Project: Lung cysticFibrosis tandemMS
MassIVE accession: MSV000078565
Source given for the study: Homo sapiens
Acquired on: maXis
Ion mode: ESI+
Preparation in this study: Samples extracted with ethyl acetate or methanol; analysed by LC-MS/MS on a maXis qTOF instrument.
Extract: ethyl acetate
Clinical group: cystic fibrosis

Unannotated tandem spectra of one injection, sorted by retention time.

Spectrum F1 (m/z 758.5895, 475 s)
184.073 1.00
185.079 0.08
281.046 0.08
288.929 0.08
338.248 0.08
339.287 0.08
450.894 0.10
451.261 0.08
504.258 0.09
603.553 0.07
655.515 0.08
692.069 0.08
755.460 0.11
756.455 0.13

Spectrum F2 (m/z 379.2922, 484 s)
112.024 0.37
131.001 0.38
195.125 0.36
224.067 0.38
242.154 0.36
293.184 1.00
311.192 0.57
320.221 0.38
321.287 0.56
328.231 0.40
333.747 0.38
345.849 0.38
376.317 0.47
377.319 0.42

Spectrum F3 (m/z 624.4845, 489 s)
131.086 0.11
234.964 0.12
289.178 0.10
295.163 0.11
297.207 0.10
305.243 0.17
339.196 0.10
343.194 1.00
344.195 0.23
361.209 0.13
362.208 0.12
463.806 0.14
499.320 0.10
624.477 0.13

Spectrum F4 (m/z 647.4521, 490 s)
228.790 0.03
247.114 0.04
262.251 0.04
299.686 0.02
343.193 1.00
344.199 0.24
345.200 0.07
347.190 0.04
361.206 0.12
362.209 0.07
363.162 0.06
363.206 0.02
365.169 0.03
366.160 0.05

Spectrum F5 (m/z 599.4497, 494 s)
167.798 0.06
169.084 0.06
249.927 0.06
319.058 0.08
319.193 0.75
320.199 0.22
321.190 0.07
323.709 0.06
327.183 0.06
337.204 1.00
338.209 0.15
338.258 0.07
355.208 0.14
596.390 0.07

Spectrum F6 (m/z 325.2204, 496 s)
109.106 0.81
176.152 0.86
177.114 0.75
181.161 0.69
207.178 0.69
229.835 0.62
264.235 0.68
265.164 0.81
271.129 0.79
271.277 0.89
272.152 0.92
280.726 0.72
310.282 0.75
323.133 1.00

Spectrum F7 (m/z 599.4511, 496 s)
233.031 0.04
250.176 0.05
253.088 0.04
319.195 0.79
320.201 0.23
321.077 0.04
321.193 0.05
335.181 0.04
337.204 1.00
338.207 0.35
339.207 0.06
339.302 0.05
355.214 0.12
524.047 0.05

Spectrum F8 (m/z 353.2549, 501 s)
110.974 0.52
111.114 0.57
119.085 0.64
149.129 0.57
156.141 0.63
239.089 0.64
279.341 0.53
283.127 0.61
285.277 0.59
305.872 0.54
306.049 0.63
312.764 0.77
331.266 0.64
350.307 1.00

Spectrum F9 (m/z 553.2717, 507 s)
129.073 0.65
245.091 0.65
246.058 0.60
250.078 0.62
253.098 0.72
269.275 0.74
275.035 0.66
282.281 0.69
437.185 0.60
491.976 0.76
550.963 0.75
551.352 1.00
551.430 0.78
551.498 0.65

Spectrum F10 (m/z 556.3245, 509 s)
129.069 0.26
158.978 0.81
159.979 0.16
160.972 0.15
180.196 0.11
217.950 0.10
275.040 0.50
277.035 0.29
282.278 1.00
283.283 0.26
424.774 0.10
553.257 0.16
553.353 0.11
554.262 0.13

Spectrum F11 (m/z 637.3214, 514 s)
240.047 0.22
260.989 0.39
337.023 1.00
338.017 0.29
339.286 0.50
393.082 0.62
394.083 0.33
413.048 0.25
503.825 0.18
525.176 0.67
526.184 0.25
542.321 0.18
581.242 0.81
582.246 0.24

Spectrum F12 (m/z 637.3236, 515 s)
147.117 0.10
227.046 0.07
239.047 0.08
337.024 0.78
338.029 0.13
393.087 0.77
394.090 0.11
469.116 0.19
470.122 0.07
525.180 0.47
526.181 0.21
581.243 1.00
582.248 0.28
583.247 0.07

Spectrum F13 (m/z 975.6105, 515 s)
158.106 0.04
206.003 0.04
334.264 0.04
337.106 0.12
337.195 0.05
339.286 0.18
340.293 0.04
341.276 0.06
659.285 1.00
660.174 0.05
660.288 0.49
661.292 0.24
662.304 0.07
700.322 0.04

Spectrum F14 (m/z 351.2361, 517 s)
125.132 0.19
159.115 0.23
181.054 0.22
188.999 0.20
209.095 0.21
223.156 0.20
223.762 0.18
226.188 0.23
227.199 0.21
307.258 0.19
323.230 0.24
329.740 0.21
331.237 0.22
349.182 1.00

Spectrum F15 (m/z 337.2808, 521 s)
107.910 1.00
149.032 0.82
149.063 0.85
169.027 0.62
197.967 0.62
224.197 0.67
234.077 0.89
235.116 0.56
253.098 0.85
289.003 0.69
297.208 0.56
303.257 0.54
335.229 0.56
335.308 0.68

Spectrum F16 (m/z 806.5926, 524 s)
125.001 0.10
146.143 0.12
184.073 1.00
237.143 0.10
294.958 0.11
349.235 0.11
369.344 0.11
388.289 0.09
459.020 0.11
684.522 0.09
709.215 0.09
747.521 0.14
803.488 0.10
804.481 0.11

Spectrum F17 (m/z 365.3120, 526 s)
123.113 0.43
133.102 0.42
149.029 0.43
158.965 0.39
158.992 0.37
163.095 0.58
184.886 0.37
186.888 0.41
216.926 0.40
220.013 0.37
247.133 0.38
301.201 0.43
328.253 0.54
363.162 1.00

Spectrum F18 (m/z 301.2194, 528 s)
95.085 0.10
110.106 0.13
150.136 0.10
174.156 0.12
220.220 0.09
239.234 0.12
240.237 0.32
257.247 0.39
258.252 1.00
259.257 0.19
266.141 0.16
276.254 0.22
277.261 0.21
299.115 0.11

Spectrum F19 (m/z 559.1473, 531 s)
155.837 0.16
223.054 0.25
268.000 0.18
277.039 0.17
282.276 0.23
301.211 1.00
301.250 0.23
302.214 0.34
303.217 0.23
363.172 0.16
373.106 0.27
374.107 0.26
493.266 0.27
556.426 0.16

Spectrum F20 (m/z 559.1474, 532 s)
123.115 0.34
207.035 0.34
275.036 0.62
277.032 0.56
282.277 0.91
301.212 1.00
307.265 0.37
373.102 0.54
411.319 0.55
416.290 0.43
474.354 0.37
528.396 0.33
533.260 0.34
545.169 0.34

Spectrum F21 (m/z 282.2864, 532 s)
97.068 0.24
102.018 0.23
121.097 0.24
139.111 0.22
139.150 0.26
170.146 0.28
179.180 0.26
210.144 0.26
223.245 0.23
236.870 0.22
245.225 0.22
260.109 0.24
265.251 0.34
282.283 1.00

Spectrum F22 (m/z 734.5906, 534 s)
104.110 0.06
109.097 0.06
124.999 0.06
158.163 0.06
164.131 0.06
184.073 1.00
185.074 0.13
186.097 0.07
525.263 0.07
660.337 0.07
668.576 0.06
678.284 0.07
731.614 0.06
732.548 0.13

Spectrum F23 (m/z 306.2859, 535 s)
136.068 0.27
158.972 0.29
162.808 0.35
176.059 0.36
181.009 0.43
206.117 0.26
253.053 0.25
262.140 0.34
281.867 0.30
303.198 0.25
304.267 0.46
304.302 1.00

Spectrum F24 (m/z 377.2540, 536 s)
121.060 0.41
206.194 0.43
226.943 0.52
233.125 0.46
255.239 0.68
263.095 0.60
267.264 0.42
284.304 0.51
306.275 0.49
325.379 0.45
333.286 0.59
336.260 0.44
375.133 0.50
375.240 1.00

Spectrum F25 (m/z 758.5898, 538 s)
146.981 0.15
183.995 0.05
184.073 1.00
184.128 0.07
185.077 0.16
406.315 0.05
498.387 0.05
515.421 0.05
552.505 0.08
575.495 0.06
690.097 0.05
697.459 0.07
754.532 0.08
756.559 0.10

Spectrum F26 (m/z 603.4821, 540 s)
204.187 0.09
265.242 0.09
275.986 0.11
280.269 0.10
297.100 0.14
321.210 0.65
322.208 0.11
323.224 0.10
339.221 1.00
340.222 0.24
357.232 0.43
358.226 0.09
479.128 0.09
555.760 0.10

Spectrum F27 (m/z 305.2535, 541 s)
140.157 0.50
162.877 0.50
167.106 0.59
179.108 0.47
198.144 0.52
205.093 0.54
239.151 0.62
248.975 0.45
249.138 0.47
268.326 0.61
277.035 1.00
302.136 0.55
303.105 0.54
303.231 0.47

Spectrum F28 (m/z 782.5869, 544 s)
109.102 0.13
125.003 0.11
146.982 0.45
147.979 0.11
184.073 1.00
185.076 0.11
262.137 0.13
367.240 0.10
401.222 0.10
597.502 0.14
779.357 0.12
779.424 0.11
780.368 0.16
780.547 0.20

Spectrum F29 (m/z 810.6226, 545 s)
146.984 0.07
184.072 1.00
186.078 0.07
221.139 0.06
262.924 0.07
332.280 0.06
355.937 0.06
390.271 0.06
390.310 0.10
504.374 0.06
553.220 0.07
593.409 0.06
807.553 0.09
808.647 0.06

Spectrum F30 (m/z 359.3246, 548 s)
111.114 0.09
123.115 0.14
124.057 0.06
141.165 0.06
152.154 0.06
188.171 0.06
249.261 0.07
267.267 0.48
268.270 0.13
285.279 0.10
307.799 0.06
341.304 1.00
341.766 0.06
342.309 0.16

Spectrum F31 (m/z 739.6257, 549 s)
155.021 0.02
184.074 0.10
185.077 0.02
381.298 1.00
382.302 0.17
383.303 0.06
695.489 0.02
735.567 0.04

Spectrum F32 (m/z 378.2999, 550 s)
112.030 0.27
131.004 0.28
174.905 0.28
195.125 0.30
220.140 0.28
267.270 0.56
307.928 0.30
313.212 0.27
323.226 0.45
341.232 0.29
341.305 1.00
358.223 0.29
359.316 0.52
368.313 0.32

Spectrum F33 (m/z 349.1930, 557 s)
149.032 0.78
152.995 0.97
194.046 0.83
229.037 0.91
265.103 0.85
281.912 0.91
288.928 0.69
306.276 0.95
307.914 0.74
309.109 0.83
310.156 0.80
328.744 0.82
342.299 0.85
347.168 1.00

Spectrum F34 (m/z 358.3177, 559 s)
163.075 0.33
220.938 0.34
221.980 0.48
234.068 0.43
267.268 1.00
281.022 0.33
285.281 0.35
291.117 0.34
291.140 0.43
341.306 0.69
341.343 0.46
343.245 0.37
354.025 0.40
356.207 0.37

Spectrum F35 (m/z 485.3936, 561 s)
275.038 0.95
277.028 0.86
320.859 0.84
323.215 0.81
334.784 0.81
351.947 0.98
359.247 0.76
392.313 0.88
397.104 0.95
443.272 1.00
444.247 0.79
444.287 0.78
480.875 0.84
482.202 1.00

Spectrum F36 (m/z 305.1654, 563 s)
148.854 0.45
158.974 0.51
159.113 0.66
237.962 0.56
260.120 0.71
262.218 0.60
276.045 0.41
281.907 0.42
303.095 1.00
303.157 0.48

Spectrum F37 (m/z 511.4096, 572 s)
115.079 0.60
129.988 0.71
158.965 0.49
225.068 0.54
259.112 0.59
313.208 0.49
327.191 0.56
378.299 0.68
434.357 0.55
489.055 0.68
494.477 0.61
508.326 1.00
509.328 0.58
509.359 0.64

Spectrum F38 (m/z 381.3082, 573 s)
121.062 0.42
165.042 0.36
236.106 0.58
240.923 0.35
254.147 0.48
268.245 0.35
304.707 0.50
312.888 0.38
318.160 0.35
333.221 0.37
340.285 0.45
370.810 0.45
378.752 0.42
379.201 1.00

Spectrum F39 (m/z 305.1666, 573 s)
172.106 0.79
191.177 0.83
204.857 0.54
231.086 0.61
265.067 0.61
271.772 0.61
277.038 1.00
294.023 0.51
302.126 0.76
303.150 0.46

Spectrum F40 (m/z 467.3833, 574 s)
173.134 0.68
178.122 0.77
194.151 0.75
198.960 0.67
228.925 0.77
232.142 0.96
261.327 0.77
283.179 0.61
319.155 0.71
352.171 0.72
380.015 0.65
398.875 1.00
464.308 0.60
465.311 0.64

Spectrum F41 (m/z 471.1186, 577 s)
116.059 0.35
129.987 0.36
158.972 0.30
172.118 0.47
208.075 0.37
225.856 0.36
226.954 0.36
265.957 0.44
327.767 0.33
339.295 0.30
385.866 0.31
424.804 0.32
468.369 0.50
469.289 1.00

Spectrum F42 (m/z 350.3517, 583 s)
176.141 0.76
177.125 0.66
184.074 0.72
209.190 1.00
211.148 0.69
221.240 0.68
222.179 0.70
225.208 0.85
239.219 0.68
251.086 0.79
321.312 0.72
328.235 0.86
342.273 0.79
348.320 0.68

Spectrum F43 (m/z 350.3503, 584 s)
135.975 0.72
167.178 0.80
224.200 0.71
227.117 0.78
230.116 0.86
234.022 0.75
247.123 1.00
264.242 0.72
282.157 0.65
290.265 0.66
293.198 0.65
317.312 0.68
328.231 0.86
345.154 0.72

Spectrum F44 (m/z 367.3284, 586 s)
158.977 0.47
162.838 0.56
194.121 0.42
195.120 0.42
207.035 0.44
220.028 0.43
265.252 0.50
299.221 0.42
332.785 0.46
350.337 0.53
351.238 0.42
365.135 0.45
365.181 0.42
365.309 1.00

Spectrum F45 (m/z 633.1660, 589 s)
95.027 0.64
203.021 0.54
221.136 0.52
224.063 0.84
271.093 0.50
313.268 0.56
334.224 0.54
356.891 0.57
362.930 1.00
373.113 0.57
469.841 0.56
485.279 0.50
578.395 0.58
617.416 0.77

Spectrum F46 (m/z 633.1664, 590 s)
176.191 0.28
194.109 0.29
207.043 0.30
220.133 0.35
223.062 0.68
303.057 0.39
329.241 0.36
359.206 0.35
371.102 0.79
372.100 0.67
373.101 1.00
374.093 0.61
446.120 0.49
631.275 0.28

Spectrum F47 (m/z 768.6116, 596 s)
126.004 0.11
146.985 0.09
171.098 0.09
184.072 1.00
195.004 0.09
226.953 0.12
362.925 0.09
379.197 0.10
430.917 0.08
578.520 0.09
599.513 0.08
709.565 0.09
761.829 0.09
766.575 0.11

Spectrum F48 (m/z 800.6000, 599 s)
121.102 0.10
176.995 0.12
184.073 1.00
200.952 0.10
325.075 0.10
363.298 0.10
370.228 0.10
402.076 0.11
416.285 0.10
621.489 0.11
684.007 0.11
782.576 0.18
783.571 0.20
797.598 0.13

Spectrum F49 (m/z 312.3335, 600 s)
102.097 0.66
125.901 1.00
135.121 0.79
144.137 0.71
149.131 0.94
161.054 0.95
205.076 0.69
216.127 0.68
237.192 0.84
275.273 0.71
279.032 0.85
279.135 0.94
296.293 0.71
310.131 0.76

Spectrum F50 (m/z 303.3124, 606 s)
109.098 0.39
121.096 0.42
149.138 0.51
212.237 0.40
246.789 0.42
288.229 0.35
301.124 1.00

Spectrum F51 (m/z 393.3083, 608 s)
122.087 0.29
149.023 1.00
150.023 0.28
155.017 0.32
167.031 0.30
217.102 0.33
223.750 0.28
281.170 0.63
298.767 0.29
323.910 0.32
336.804 0.42
343.249 0.34
367.107 0.36
391.152 0.40

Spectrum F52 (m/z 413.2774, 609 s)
98.913 0.27
244.055 0.26
245.060 0.36
271.146 0.28
301.135 1.00
302.153 0.27
321.198 0.25
336.672 0.38
345.113 0.33
360.168 0.28
368.152 0.28
372.202 0.25
379.844 0.31
411.234 0.28

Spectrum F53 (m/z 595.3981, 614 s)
158.123 0.62
174.090 0.68
252.870 0.52
264.274 0.61
265.972 0.50
266.959 0.50
313.276 0.56
314.304 0.54
509.284 0.60
525.277 1.00
526.341 0.53
592.499 0.53
593.236 0.53
593.556 0.61

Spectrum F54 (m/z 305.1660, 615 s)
99.943 0.72
113.060 0.70
142.064 0.84
147.093 0.86
158.965 0.91
188.794 0.70
192.944 0.81
220.117 0.86
226.877 0.98
249.145 0.88
253.728 0.96
261.890 0.77
303.138 0.82
303.177 1.00

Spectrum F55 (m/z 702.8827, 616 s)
176.094 0.07
184.074 0.12
226.949 0.11
249.729 0.08
265.975 0.09
360.323 0.42
361.327 1.00
362.330 0.16
362.925 0.09
392.042 0.09
430.912 0.11
566.889 0.09
698.953 0.08
699.428 0.07

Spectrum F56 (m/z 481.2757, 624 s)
141.132 0.52
177.111 0.49
181.054 0.55
226.946 0.55
291.229 0.49
297.077 0.49
297.249 0.61
342.056 0.60
346.242 0.55
394.267 0.49
411.736 0.61
421.015 0.65
472.199 0.56
479.261 1.00

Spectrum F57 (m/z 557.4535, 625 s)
177.109 0.59
218.020 0.49
226.949 0.44
235.229 0.53
245.060 0.45
294.938 0.42
311.292 0.41
371.209 0.41
486.349 0.45
490.297 0.52
509.602 0.46
515.376 0.47
554.435 0.38
555.387 1.00

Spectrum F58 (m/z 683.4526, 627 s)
133.091 0.55
177.165 0.57
298.293 0.50
327.227 0.52
519.131 0.66
613.344 0.74
617.507 1.00
618.510 0.85
619.521 0.79
659.443 0.70
661.678 0.51
679.495 0.64
680.426 0.52
681.524 0.64

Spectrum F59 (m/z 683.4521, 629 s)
158.961 0.29
170.095 0.24
173.073 0.19
260.941 0.20
274.231 0.19
287.142 0.19
290.839 0.25
295.194 0.20
313.282 0.19
419.274 0.19
481.877 0.20
617.515 1.00
681.383 0.30
681.481 0.23

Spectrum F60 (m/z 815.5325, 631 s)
104.111 0.25
146.983 0.18
158.960 0.24
161.018 0.20
184.073 1.00
413.269 0.19
427.268 0.18
429.132 0.23
442.288 0.18
613.555 0.18
629.581 0.18
633.535 0.19
757.525 0.29
758.560 0.23

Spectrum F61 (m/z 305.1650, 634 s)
98.009 0.55
160.146 0.64
160.975 0.54
216.765 0.38
219.017 0.48
231.086 0.61
246.036 0.41
250.179 0.42
261.108 0.55
267.193 0.42
303.099 0.45
303.141 1.00

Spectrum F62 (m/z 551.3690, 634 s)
156.071 0.72
211.062 0.79
213.070 0.83
270.007 0.69
281.911 0.83
350.252 0.73
352.250 0.73
430.395 0.75
481.266 1.00
500.144 0.94
505.555 0.75
541.349 0.87
548.291 0.76
549.360 0.75

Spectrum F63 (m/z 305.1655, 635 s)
158.977 0.23
159.968 0.24
160.973 0.29
175.016 0.23
219.127 0.22
238.918 0.33
262.144 0.29
266.147 0.24
275.043 0.40
301.891 0.22
302.121 0.35
303.106 1.00
303.147 0.23
303.202 0.25

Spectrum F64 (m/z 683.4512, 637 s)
156.076 0.16
165.085 0.14
168.105 0.16
249.142 0.17
292.231 0.15
460.906 0.15
534.947 0.15
614.946 0.14
617.516 1.00
618.374 0.17
618.512 0.43
619.521 0.20
653.393 0.14
681.431 0.23

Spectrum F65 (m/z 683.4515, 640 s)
240.849 0.18
267.193 0.12
276.168 0.12
298.915 0.14
335.254 0.12
340.226 0.13
341.295 0.14
559.284 0.14
580.891 0.15
617.510 1.00
618.520 0.17
619.506 0.31
679.479 0.22
681.381 0.15

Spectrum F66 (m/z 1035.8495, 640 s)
158.965 0.14
218.926 0.08
226.948 0.21
430.915 0.15
437.032 0.08
437.208 0.08
441.295 1.00
442.297 0.12
469.919 0.10
499.894 0.09
585.648 0.09
617.512 0.48
618.522 0.10
766.565 0.11

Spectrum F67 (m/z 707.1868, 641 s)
130.995 0.57
285.066 0.53
331.165 0.44
341.310 0.45
357.068 0.47
371.098 0.49
372.099 0.69
430.911 0.61
441.293 0.57
447.127 0.65
449.113 0.45
567.889 0.47
639.408 0.66
705.499 1.00

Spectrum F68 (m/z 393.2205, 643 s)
125.132 0.74
166.063 0.78
174.098 0.98
188.101 0.78
189.084 0.77
226.954 1.00
256.968 0.71
265.959 0.65
276.099 0.72
282.178 0.71
321.220 0.65
323.173 0.75
361.745 0.80
390.146 0.83

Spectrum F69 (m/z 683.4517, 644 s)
149.143 0.16
175.060 0.15
176.133 0.17
261.118 0.15
276.975 0.16
339.281 0.14
375.888 0.14
391.905 0.14
402.838 0.14
407.331 0.16
443.351 0.15
617.510 1.00
618.515 0.41
681.440 0.20

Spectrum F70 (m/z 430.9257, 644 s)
107.968 0.07
109.995 0.07
158.964 0.24
226.950 1.00
231.225 0.08
296.694 0.07
363.708 0.07
363.920 0.07
397.240 0.09
416.261 0.09
428.758 0.07
429.172 0.16
429.311 0.23
429.369 0.07

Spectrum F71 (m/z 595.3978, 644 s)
121.064 0.62
140.040 0.73
158.967 0.69
170.093 0.77
173.078 0.74
185.057 0.67
197.982 0.84
303.230 0.64
421.003 0.63
496.559 1.00
547.267 0.69
557.953 0.62
560.258 0.63
593.441 0.83

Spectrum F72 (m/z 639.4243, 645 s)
225.103 0.71
284.260 0.64
292.241 0.70
309.203 0.66
339.291 1.00
435.843 0.65
559.170 0.65
569.307 1.00
573.401 0.71
596.962 0.66
605.578 0.75
610.360 0.69
635.649 0.68
637.904 0.66

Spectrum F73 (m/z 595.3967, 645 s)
158.975 0.48
173.078 1.00
226.955 0.45
227.120 0.54
266.806 0.60
303.198 0.49
322.790 0.46
364.071 0.53
394.879 0.73
421.897 0.48
441.250 0.62
463.210 0.46
563.299 0.52
593.346 0.90

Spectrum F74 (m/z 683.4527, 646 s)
156.989 0.13
253.896 0.13
391.128 0.13
447.007 0.14
613.331 0.28
615.512 0.15
616.850 0.13
617.506 1.00
618.521 0.40
619.512 0.18
647.770 0.13
658.850 0.13
681.422 0.20
681.471 0.17

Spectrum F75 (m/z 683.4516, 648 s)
226.953 0.31
247.834 0.28
265.968 0.33
305.166 0.24
577.711 0.23
616.498 0.30
617.510 1.00
618.508 0.40
639.211 0.24
649.422 0.30
679.460 0.30
680.457 0.22
680.986 0.23
681.431 0.24

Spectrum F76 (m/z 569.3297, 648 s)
132.074 0.24
145.116 0.25
158.965 0.31
159.967 0.20
226.952 0.35
320.204 0.21
362.928 1.00
430.912 0.57
431.922 0.23
508.466 0.19
527.999 0.21
531.469 0.19
566.343 0.21
567.335 0.27

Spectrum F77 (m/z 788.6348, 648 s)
124.999 0.07
165.021 0.07
184.073 1.00
185.078 0.16
226.950 0.18
264.941 0.07
341.159 0.08
430.910 0.07
506.367 0.08
569.321 0.09
784.572 0.09
785.489 0.08
785.591 0.08
786.596 0.29

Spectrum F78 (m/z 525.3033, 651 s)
218.179 0.68
255.935 0.62
256.265 0.75
280.969 0.69
320.948 0.61
347.090 0.64
351.261 0.66
391.199 0.69
419.290 0.62
439.157 0.66
522.577 0.69
523.281 0.91
523.431 0.70
523.483 1.00

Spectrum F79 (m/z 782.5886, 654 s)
120.835 0.12
121.101 0.11
129.987 0.13
146.982 0.15
184.073 1.00
200.957 0.11
226.951 0.14
265.258 0.10
336.716 0.10
577.512 0.21
597.565 0.10
599.410 0.11
599.498 0.19
723.493 0.16

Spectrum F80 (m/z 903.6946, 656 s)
146.984 0.12
184.072 0.11
226.955 0.26
286.919 0.10
294.938 0.10
334.242 0.10
351.063 0.12
362.925 0.14
441.295 1.00
442.298 0.32
485.350 0.16
595.860 0.11
654.588 0.10
770.845 0.13

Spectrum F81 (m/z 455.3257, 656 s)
112.072 0.79
157.102 0.69
175.023 0.83
199.094 0.69
223.114 0.76
231.086 0.69
287.071 0.74
315.168 0.87
320.857 0.76
389.133 0.71
401.111 0.74
411.174 0.86
419.270 0.86
424.861 1.00

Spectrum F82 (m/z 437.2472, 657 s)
165.011 0.86
223.167 0.86
227.957 0.77
232.977 0.79
239.148 0.95
269.850 0.91
320.859 0.86
388.858 0.80
401.653 0.84
407.214 0.79
434.307 0.80
434.760 0.82
435.174 0.84
435.303 1.00

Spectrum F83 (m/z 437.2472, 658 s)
98.957 0.86
99.084 0.71
129.159 0.83
151.965 0.74
184.895 0.97
187.057 0.75
214.081 0.62
302.876 0.68
314.163 0.82
356.290 0.86
370.259 0.65
376.981 1.00
389.325 0.72
435.249 0.78

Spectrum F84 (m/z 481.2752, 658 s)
135.079 0.17
167.044 0.22
199.093 0.16
211.085 0.15
217.109 0.15
236.243 0.15
237.237 0.22
265.272 0.16
441.299 1.00
441.372 0.19
447.744 0.17
478.240 0.16
479.359 0.17
479.420 0.19

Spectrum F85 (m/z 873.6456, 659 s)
159.063 0.11
199.187 0.11
226.950 0.13
265.962 0.21
285.994 0.11
362.920 0.17
426.840 0.11
441.296 1.00
442.296 0.22
455.313 0.81
456.315 0.39
457.276 0.15
566.880 0.12
781.515 0.12

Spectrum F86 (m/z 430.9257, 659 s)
105.085 0.07
121.067 0.06
149.023 0.15
156.990 0.06
158.964 0.10
209.916 0.06
226.953 1.00
295.951 0.06
362.923 0.08
415.258 0.06
429.170 0.14
429.283 0.12
429.319 0.18
429.401 0.09

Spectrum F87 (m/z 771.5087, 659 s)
165.014 0.19
184.072 0.62
185.075 0.19
226.952 1.00
265.966 0.24
362.923 0.21
395.988 0.24
430.913 0.27
498.911 0.34
512.305 0.19
601.746 0.20
634.865 0.39
769.454 0.22
769.584 0.36

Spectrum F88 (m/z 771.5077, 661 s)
184.073 0.73
226.954 0.61
237.232 0.21
287.942 0.21
311.935 0.21
337.107 0.20
362.925 0.32
368.229 0.22
430.914 1.00
455.315 0.22
498.904 0.68
566.885 0.27
768.588 0.49
769.598 0.32

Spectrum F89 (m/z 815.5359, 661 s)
180.859 0.65
184.073 0.85
226.948 1.00
270.982 0.61
362.930 0.61
432.928 0.62
455.309 0.85
643.523 0.69
717.499 0.62
743.881 0.62
811.600 0.97
813.503 0.62
813.629 0.78
813.669 0.79

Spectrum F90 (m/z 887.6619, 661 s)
226.953 0.11
265.961 0.15
294.935 0.11
304.280 0.13
455.209 0.10
455.313 1.00
455.374 0.12
456.211 0.12
456.319 0.21
457.317 0.36
471.304 0.15
501.345 0.12
567.472 0.11
883.545 0.12

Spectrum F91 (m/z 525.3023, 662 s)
173.084 0.21
200.061 0.20
253.874 0.21
256.261 0.39
268.299 1.00
281.934 0.20
441.301 0.22
455.310 0.32
457.201 0.22
457.308 0.19
461.188 0.19
493.275 0.20
506.532 0.23
518.361 0.24
